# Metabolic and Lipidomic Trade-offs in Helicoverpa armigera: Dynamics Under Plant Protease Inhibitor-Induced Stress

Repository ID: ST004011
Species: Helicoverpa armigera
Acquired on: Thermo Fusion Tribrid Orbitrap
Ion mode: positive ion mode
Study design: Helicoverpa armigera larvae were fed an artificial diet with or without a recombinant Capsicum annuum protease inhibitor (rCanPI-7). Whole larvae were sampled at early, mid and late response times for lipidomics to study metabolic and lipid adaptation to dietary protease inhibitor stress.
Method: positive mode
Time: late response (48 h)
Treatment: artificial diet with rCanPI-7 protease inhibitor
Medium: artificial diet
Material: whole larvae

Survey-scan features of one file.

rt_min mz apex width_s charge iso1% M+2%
0.58 440.2110 4.2e6 8 1 22 3
0.61 258.1083 3.9e6 9 1 9 -
0.64 296.0639 2.2e6 9 1 8 6
0.67 277.1028 9.1e6 11 1 10 7
0.67 321.1287 1.2e6 9 1 12 8
0.70 285.0980 1.6e6 9 1 15 7
0.76 533.3220 3.0e6 9 1 28 5
0.76 262.2358 1.6e6 9 1 16 -
0.85 568.3208 2.4e6 11 1 30 5
0.85 590.2817 1.7e6 11 1 33 5
0.88 290.2668 4.0e6 9 1 15 -
0.88 443.3084 3.8e6 11 1 26 3
0.88 550.3104 3.0e6 11 1 29 -
0.88 367.1855 1.6e6 13 1 21 8
0.88 348.2719 1.6e6 11 1 16 -
0.91 369.2011 3.8e6 11 1 19 7
0.91 466.3131 3.4e6 9 1 29 5
0.91 443.2299 1.4e6 9 1 30 6
0.91 500.3006 1.3e6 11 1 28 4
0.94 425.2979 6.8e6 11 1 25 3
0.94 387.1775 6.4e6 9 1 23 3
0.94 425.1333 6.2e6 9 1 25 7
0.94 353.2273 1.7e6 13 1 17 -
0.94 372.2408 1.4e6 11 1 26 -
0.94 404.2039 1.3e6 9 1 24 -
1.00 534.3157 1.4e7 9 1 29 -
1.00 552.3260 6.6e6 20 1 32 4
1.00 518.3207 2.5e6 9 1 29 5
1.00 295.2246 2.3e6 16 1 21 -
1.00 574.2871 1.8e6 7 1 28 -
1.00 572.2712 1.7e6 7 1 31 4
1.00 556.2974 1.3e6 9 1 26 -
1.00 558.3131 1.2e6 9 1 29 5
1.03 536.3311 1.1e7 9 1 29 5
1.03 393.2833 3.7e6 9 1 22 2
1.03 376.2568 2.7e6 11 1 21 -
1.03 492.2688 1.3e6 13 1 23 -
1.06 427.3137 1.4e6 23 1 23 -
1.09 274.2722 4.5e8 7 1 19 1
1.09 318.2980 3.4e7 13 1 19 2
1.12 274.2644 3.3e6 9 1 17 -
1.12 274.2836 1.3e6 12 1 8 -
1.12 415.2087 1.3e6 13 1 27 -
1.15 274.2811 2.7e6 9 - - -
1.15 296.2538 1.7e6 9 1 20 -
1.21 316.2824 1.3e6 9 1 20 -
1.24 426.3183 2.3e6 11 1 27 3
1.24 538.3471 1.2e6 13 1 31 -
1.27 272.2569 6.1e6 9 1 16 -
1.27 407.2877 4.0e6 14 1 25 3
1.27 290.2669 2.9e6 11 1 16 1
1.27 463.2538 1.5e6 9 1 22 6
1.30 425.2982 1.1e7 13 1 24 3
1.30 288.2877 9.0e6 16 1 17 2
1.30 520.2638 3.4e6 15 1 29 5
1.30 447.2800 3.1e6 11 1 24 4
1.30 335.2171 2.8e6 18 1 19 2
1.30 256.2617 2.4e6 9 1 17 -
1.30 351.1909 2.3e6 15 1 20 7
1.30 595.2841 1.9e6 13 1 30 7
1.30 335.2558 1.4e6 14 1 21 -
1.30 277.2141 1.3e6 20 1 17 -
1.30 466.2898 1.2e6 11 1 21 4
1.33 353.2065 2.4e6 13 1 20 7
1.36 337.2326 1.0e7 13 1 19 1
1.36 279.2299 3.3e6 15 1 19 2
1.36 297.2404 2.5e6 15 1 20 1
1.36 286.3086 1.7e6 13 1 20 -
1.39 392.2519 1.2e6 13 - - -
1.51 492.3053 3.3e6 15 1 27 4
1.51 538.3470 1.6e6 15 1 29 5
1.60 302.3038 1.7e8 11 1 20 2
1.60 346.3293 1.2e7 11 1 22 2
1.63 597.3013 6.2e6 14 1 30 6
1.63 427.3144 3.4e6 13 1 24 4
1.63 449.2964 2.7e6 9 1 25 4
1.63 579.2913 2.6e6 20 1 32 8
1.63 614.3279 1.2e6 14 1 29 6
1.67 337.2726 4.7e6 20 1 20 3
1.67 542.3222 4.0e6 13 1 31 6
1.67 819.6200 1.7e6 11 1 54 13
1.67 518.2981 1.1e6 9 1 41 -
1.70 522.2812 2.8e7 16 1 27 4
1.70 518.3084 1.8e6 16 - - -
1.70 544.2638 1.3e6 24 - - -
1.73 518.3239 2.1e8 13 1 29 5
1.73 476.2768 5.6e7 14 1 25 3
1.73 540.3056 1.0e7 20 1 29 4
1.73 556.2794 3.1e6 18 1 29 7
1.73 993.5934 2.9e6 13 1 53 18
1.73 335.2576 2.5e6 13 1 26 -
1.73 498.2586 1.8e6 18 1 34 5
1.73 997.5519 1.4e6 13 1 54 22
1.73 1035.6399 1.2e6 11 1 65 26
1.76 951.5472 1.6e6 11 1 50 16
1.76 274.2740 1.5e6 18 - - -
1.78 468.3086 8.0e6 13 1 24 3
1.78 258.2791 3.8e6 13 1 17 -
1.78 856.5681 2.0e6 11 1 46 14
1.81 407.2904 4.5e6 11 1 25 3
1.81 429.2723 1.4e6 11 1 25 2
1.81 478.3214 1.2e6 13 1 37 -
1.85 506.3243 2.5e6 11 1 29 4
1.85 480.3084 1.4e6 11 1 22 -
1.88 357.2746 6.4e6 13 1 21 2
1.88 379.2566 2.1e6 11 1 22 2
1.97 516.3065 3.8e6 11 1 28 -
1.97 300.2896 2.0e6 11 1 19 -
2.00 494.3242 3.6e7 11 1 27 4
2.00 393.2610 1.6e6 15 1 24 3
2.00 452.2771 1.4e6 18 1 25 4
2.00 353.2685 1.3e6 20 1 23 -
2.03 309.2423 1.3e6 27 1 20 -
2.06 277.2161 4.0e6 16 1 18 2
2.06 316.3209 3.2e6 26 1 21 2
2.06 317.2085 2.8e6 9 1 20 -
2.06 349.2348 2.4e6 13 1 18 2
2.12 351.2504 4.2e6 11 1 21 -
2.12 311.2579 1.4e6 14 1 21 -
2.15 485.2896 1.6e6 9 - - -
2.18 542.3219 4.0e7 5 1 30 5
2.18 558.2961 8.1e6 5 1 23 -
2.18 383.2904 4.5e6 14 1 20 -
2.18 482.3243 3.1e6 18 - - -
2.18 836.5418 3.0e6 7 - - -
2.18 295.2267 2.5e6 14 - - -
2.18 802.4900 2.2e6 7 - - -
2.21 1061.6552 8.7e6 7 - - -
2.21 520.3142 6.1e6 12 1 53 -
2.21 1051.6621 1.2e6 12 - - -
2.27 520.3407 1.6e9 16 1 28 5
2.27 502.3299 5.3e6 12 1 27 -
2.27 1019.6091 2.3e6 31 - - -
2.30 478.2933 2.4e8 17 1 26 4
2.30 1039.6733 8.1e7 14 1 58 19
2.30 337.2739 1.1e7 14 1 22 -
2.30 520.3230 1.1e7 14 1 27 -
2.30 520.2980 1.4e6 14 - - -
2.30 599.3197 1.3e6 17 1 23 -
2.33 997.6264 4.8e7 10 1 55 18
2.33 955.5797 2.0e7 10 1 53 15
2.33 520.3317 1.6e7 10 - - -
2.33 520.3707 2.4e6 24 1 28 -
2.33 523.8794 1.4e6 14 - - -
2.33 516.8384 1.4e6 14 - - -
2.36 524.2981 5.9e6 23 - - -
2.36 500.2755 2.4e6 39 1 26 -
2.36 339.2896 1.3e6 23 1 26 -
2.36 1020.6122 1.2e6 31 - - -
2.44 424.3425 3.9e6 16 1 28 -
2.44 525.3014 1.8e6 24 - - -
2.47 886.5931 3.3e6 12 1 48 16
2.50 409.3065 7.3e7 14 1 26 3
2.50 950.6222 4.6e6 12 1 58 19
2.50 839.5883 1.2e6 12 1 40 13
2.53 504.3244 1.1e7 30 1 31 5
2.53 431.2885 4.7e6 21 1 24 4
2.53 487.2978 2.0e6 25 1 35 -
2.56 508.3405 2.9e6 12 1 30 4
2.65 374.3631 3.7e6 16 1 25 3
2.65 849.6704 1.2e6 9 1 50 15
2.71 330.3368 5.4e7 16 1 21 2
2.91 814.5581 2.4e6 11 1 52 12
2.91 286.3106 2.2e6 16 1 16 3
2.91 1015.6742 1.4e6 13 1 53 14
2.94 496.3407 1.3e8 16 1 26 5
2.94 518.3228 1.5e7 18 1 27 -
2.94 534.2963 2.4e6 16 1 24 6
2.94 991.6740 1.4e6 11 1 54 18
2.97 1013.6559 1.6e6 13 1 53 -
3.03 356.3526 2.1e7 14 1 24 2
3.12 400.3426 2.8e6 13 1 25 3
3.12 407.2885 1.7e6 14 1 24 -
3.21 385.3065 9.4e6 16 1 23 3
3.24 544.3380 2.6e7 39 1 28 4
3.24 1065.6872 8.7e6 12 1 59 16
3.24 560.3118 3.3e6 32 1 24 6
3.24 805.0127 1.9e6 12 2 89 -
3.30 522.3566 6.4e8 14 1 29 5
3.30 1043.7050 3.7e7 11 1 63 20
3.30 1017.6897 3.5e6 11 1 56 18
3.30 504.3457 1.9e6 12 1 34 -
3.30 454.2935 1.8e6 14 1 18 -
3.30 523.3354 1.2e6 11 - - -
3.33 480.3090 7.0e7 14 1 25 4
3.33 1001.6580 1.5e7 9 1 55 17
3.33 339.2895 3.6e6 14 1 22 2
3.33 959.6114 2.9e6 9 1 50 13
3.33 522.3803 2.8e6 9 1 16 -
3.33 1023.6401 2.6e6 18 1 56 17
3.33 522.3865 1.5e6 12 1 31 -
3.33 975.6429 1.1e6 9 1 46 -
3.36 522.3470 7.0e6 14 1 21 -
3.42 502.2915 1.9e6 36 1 27 4
3.54 411.3220 1.2e7 18 1 27 3
3.54 309.2426 5.9e6 21 1 21 -
3.54 426.3581 5.7e6 18 1 29 4
3.54 433.3039 2.4e6 14 1 26 -
3.54 277.2163 2.1e6 20 1 18 -
3.63 1006.6392 5.7e6 14 1 59 20
